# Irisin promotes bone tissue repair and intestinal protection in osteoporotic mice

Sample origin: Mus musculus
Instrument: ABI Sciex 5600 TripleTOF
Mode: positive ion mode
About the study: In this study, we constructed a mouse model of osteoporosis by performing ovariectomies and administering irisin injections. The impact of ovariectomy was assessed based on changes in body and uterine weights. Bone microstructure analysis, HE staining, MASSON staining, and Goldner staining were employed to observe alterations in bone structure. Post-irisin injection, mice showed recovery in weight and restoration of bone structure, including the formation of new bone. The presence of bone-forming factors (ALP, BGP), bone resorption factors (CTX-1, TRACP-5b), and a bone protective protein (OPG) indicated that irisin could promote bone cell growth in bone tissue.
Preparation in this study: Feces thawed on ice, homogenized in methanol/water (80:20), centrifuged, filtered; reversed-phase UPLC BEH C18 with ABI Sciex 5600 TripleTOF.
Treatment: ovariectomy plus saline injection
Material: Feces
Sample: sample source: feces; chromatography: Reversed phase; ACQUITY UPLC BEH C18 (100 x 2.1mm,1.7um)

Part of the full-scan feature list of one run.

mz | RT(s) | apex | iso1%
371.102 | 68 | 2.1e6 | -
209.056 | 68 | 1.6e6 | -
115.050 | 68 | 1.6e6 | -
123.117 | 68 | 9.7e5 | -
186.087 | 69 | 6.6e6 | -
264.108 | 69 | 6.6e6 | -
146.165 | 69 | 6.4e6 | -
169.036 | 69 | 4.3e6 | -
178.144 | 69 | 2.7e6 | -
203.103 | 69 | 2.5e6 | -
274.188 | 69 | 1.7e6 | -
173.092 | 70 | 9.8e6 | -
146.154 | 70 | 8.9e6 | -
254.125 | 70 | 8.6e6 | -
275.124 | 70 | 8.6e6 | -
217.130 | 70 | 7.9e6 | -
231.098 | 70 | 6.6e6 | -
146.092 | 70 | 6.3e6 | -
159.113 | 70 | 5.8e6 | -
378.260 | 70 | 4.9e6 | -
345.166 | 70 | 4.0e6 | -
283.140 | 70 | 3.6e6 | -
121.040 | 70 | 3.6e6 | -
455.189 | 70 | 3.5e6 | -
180.628 | 70 | 3.5e6 | -
277.140 | 70 | 3.4e6 | -
177.087 | 70 | 2.9e6 | -
305.135 | 70 | 2.9e6 | -
274.103 | 70 | 2.2e6 | -
206.139 | 70 | 2.1e6 | -
173.129 | 70 | 2.0e6 | -
361.172 | 70 | 1.9e6 | -
324.129 | 70 | 1.3e6 | -
128.107 | 70 | 9.9e6 | -
238.155 | 70 | 8.8e6 | -
255.134 | 70 | 8.5e6 | -
175.108 | 70 | 8.3e6 | -
442.192 | 70 | 7.8e6 | -
95.061 | 70 | 7.8e6 | -
175.002 | 70 | 7.7e6 | -
285.145 | 70 | 6.8e6 | -
232.118 | 70 | 6.7e6 | -
171.149 | 70 | 6.6e6 | -
331.187 | 70 | 6.0e6 | -
239.150 | 70 | 5.9e6 | -
364.136 | 70 | 5.6e6 | -
282.120 | 70 | 5.6e6 | -
125.037 | 70 | 5.5e6 | -
244.130 | 70 | 5.4e6 | -
260.124 | 70 | 5.3e6 | -
224.140 | 70 | 4.8e6 | -
199.108 | 70 | 4.8e6 | -
233.113 | 70 | 4.6e6 | -
110.060 | 70 | 4.6e6 | -
143.118 | 70 | 4.5e6 | -
353.138 | 70 | 4.5e6 | -
212.103 | 70 | 4.5e6 | -
266.125 | 70 | 4.4e6 | -
155.082 | 70 | 4.3e6 | -
321.166 | 70 | 4.2e6 | -
208.181 | 70 | 3.9e6 | -
286.140 | 70 | 3.9e6 | -
175.144 | 70 | 3.8e6 | -
159.028 | 70 | 3.8e6 | -
96.045 | 70 | 3.8e6 | -
130.097 | 70 | 3.6e6 | -
99.092 | 70 | 3.5e6 | -
228.146 | 70 | 3.5e6 | -
290.135 | 70 | 3.4e6 | -
203.176 | 70 | 3.3e6 | -
299.160 | 70 | 3.3e6 | -
304.151 | 70 | 3.3e6 | -
277.176 | 70 | 3.3e6 | -
245.150 | 70 | 3.2e6 | -
247.165 | 70 | 3.2e6 | -
310.150 | 70 | 3.0e6 | -
152.071 | 70 | 3.0e6 | -
158.118 | 70 | 2.8e6 | -
220.118 | 70 | 2.7e6 | -
257.113 | 70 | 2.6e6 | -
316.151 | 70 | 2.5e6 | -
234.134 | 70 | 2.3e6 | -
244.118 | 70 | 2.3e6 | -
359.182 | 70 | 2.3e6 | -
271.129 | 70 | 2.2e6 | -
297.156 | 70 | 2.2e6 | -
183.113 | 70 | 2.2e6 | -
272.161 | 70 | 2.2e6 | -
363.176 | 70 | 2.2e6 | -
126.091 | 70 | 2.2e6 | -
329.171 | 70 | 2.0e6 | -
383.229 | 70 | 2.0e6 | -
241.130 | 70 | 2.0e6 | -
153.102 | 70 | 1.9e6 | -
361.197 | 70 | 1.8e6 | -
320.145 | 70 | 1.7e6 | -
80.050 | 70 | 1.7e6 | -
301.140 | 70 | 1.6e6 | -
100.112 | 70 | 1.6e6 | -
382.172 | 70 | 1.5e6 | -
127.087 | 70 | 1.4e6 | -
272.124 | 70 | 1.4e6 | -
198.124 | 70 | 1.3e6 | -
227.103 | 71 | 8.4e6 | -
126.066 | 71 | 7.1e6 | -
323.135 | 71 | 6.5e6 | -
212.092 | 71 | 6.1e6 | -
167.118 | 71 | 5.8e6 | -
409.182 | 71 | 4.9e6 | -
212.140 | 71 | 4.8e6 | -
235.119 | 71 | 4.5e6 | -
231.134 | 71 | 4.5e6 | -
157.134 | 71 | 4.3e6 | -
158.092 | 71 | 4.3e6 | -
172.097 | 71 | 4.3e6 | -
351.176 | 71 | 4.2e6 | -
285.156 | 71 | 4.0e6 | -
242.114 | 71 | 4.0e6 | -
208.064 | 71 | 3.8e6 | -
176.128 | 71 | 3.7e6 | -
349.161 | 71 | 3.6e6 | -
398.166 | 71 | 3.5e6 | -
248.150 | 71 | 3.5e6 | -
211.108 | 71 | 3.5e6 | -
225.124 | 71 | 3.5e6 | -
273.145 | 71 | 3.4e6 | -
315.155 | 71 | 3.2e6 | -
276.090 | 71 | 3.2e6 | -
317.219 | 71 | 3.2e6 | -
181.134 | 71 | 3.1e6 | -
254.114 | 71 | 3.0e6 | -
252.171 | 71 | 3.0e6 | -
319.150 | 71 | 2.8e6 | -
258.145 | 71 | 2.7e6 | -
365.192 | 71 | 2.6e6 | -
274.140 | 71 | 2.6e6 | -
167.082 | 71 | 2.5e6 | -
270.145 | 71 | 2.4e6 | -
149.107 | 71 | 2.4e6 | -
181.097 | 71 | 2.3e6 | -
301.151 | 71 | 2.3e6 | -
331.161 | 71 | 2.3e6 | -
216.626 | 71 | 2.3e6 | -
389.239 | 71 | 2.3e6 | -
239.139 | 71 | 2.2e6 | -
300.156 | 71 | 2.2e6 | -
242.150 | 71 | 2.1e6 | -
335.145 | 71 | 2.1e6 | -
318.166 | 71 | 2.0e6 | -
412.182 | 71 | 2.0e6 | -
314.171 | 71 | 2.0e6 | -
395.167 | 71 | 1.9e6 | -
197.092 | 71 | 1.9e6 | -
155.118 | 71 | 1.9e6 | -
310.176 | 71 | 1.9e6 | -
303.155 | 71 | 1.8e6 | -
284.161 | 71 | 1.7e6 | -
298.176 | 71 | 1.7e6 | -
357.177 | 71 | 1.6e6 | -
331.150 | 71 | 1.6e6 | -
287.124 | 71 | 1.6e6 | -
333.166 | 71 | 1.5e6 | -
277.092 | 71 | 1.5e6 | -
200.092 | 71 | 1.5e6 | -
225.087 | 71 | 1.4e6 | -
345.225 | 71 | 1.4e6 | -
253.155 | 71 | 1.3e6 | -
287.161 | 71 | 1.3e6 | -
214.108 | 71 | 1.2e6 | -
290.124 | 71 | 1.2e6 | -
209.092 | 71 | 1.2e6 | -
318.120 | 72 | 9.0e6 | 13
219.134 | 72 | 6.3e6 | -
363.159 | 72 | 5.3e6 | 28
367.183 | 72 | 5.0e6 | -
337.161 | 72 | 4.7e6 | -
157.097 | 72 | 4.3e6 | -
244.202 | 72 | 4.0e6 | -
211.119 | 72 | 3.1e6 | -
122.024 | 72 | 2.8e6 | -
241.119 | 72 | 2.7e6 | -
224.176 | 72 | 2.5e6 | -
85.029 | 72 | 2.4e6 | -
113.108 | 72 | 2.2e6 | -
160.061 | 72 | 2.2e6 | -
229.130 | 72 | 2.2e6 | -
302.135 | 72 | 2.0e6 | -
264.090 | 72 | 2.0e6 | -
214.119 | 72 | 2.0e6 | -
195.123 | 72 | 2.0e6 | -
407.166 | 72 | 1.9e6 | -
216.098 | 72 | 1.5e6 | -
245.077 | 72 | 9.9e6 | -
231.145 | 72 | 8.6e6 | -
144.066 | 72 | 7.3e6 | -
282.101 | 72 | 7.1e6 | -
138.055 | 72 | 6.6e6 | -
154.038 | 72 | 5.6e6 | -
218.114 | 72 | 4.2e6 | -
201.087 | 72 | 4.1e6 | -
